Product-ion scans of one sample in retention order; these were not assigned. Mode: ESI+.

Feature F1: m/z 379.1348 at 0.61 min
90.9768:193, 106.9507:999, 158.9644:90, 174.9382:495, 203.0790:82, 209.0921:132
231.0741:174, 242.9256:286, 245.1135:176, 247.0693:179, 249.0848:827, 267.0954:253
271.0667:262, 289.0769:142

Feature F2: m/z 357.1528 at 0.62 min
90.9768:999, 106.9507:19, 163.0867:22, 186.1003:32, 209.0921:39, 217.1182:18
220.9348:933, 226.0946:37, 227.1027:43, 230.0895:30, 245.1134:446, 246.1168:28
261.1082:25, 288.9221:373

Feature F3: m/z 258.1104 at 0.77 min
86.0966:50, 104.1071:999, 125.0000:87, 184.0736:64, 258.1114:214

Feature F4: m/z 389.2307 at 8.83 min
96.0810:58, 105.0700:56, 107.0857:54, 119.0856:57, 131.0856:70, 133.1013:64
143.0854:51, 145.1015:62, 157.1015:75, 181.1010:74, 223.1487:114, 240.1746:115
288.1783:51, 389.2325:999

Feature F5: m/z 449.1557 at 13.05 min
177.0004:68, 314.2737:62, 314.3465:97, 314.3800:97, 369.2971:118, 381.0810:139
383.0974:396, 385.1119:136, 403.1236:999, 403.1731:107, 408.1275:121, 421.1327:489
426.1402:654, 444.1466:130

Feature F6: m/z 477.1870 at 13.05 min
91.0542:111, 311.1494:54, 391.1010:71, 393.1189:97, 409.1144:98, 411.1300:412
413.1431:209, 431.1548:906, 436.1590:192, 449.1659:576, 454.1082:51, 454.1714:999
472.1810:226, 477.1843:71

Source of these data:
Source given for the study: Ocean Environmental Samples
Mass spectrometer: Q Exactive
Method: Q Exactive LC-MS
Project: 220420 PlumesBlooms EnvMetabOrbi
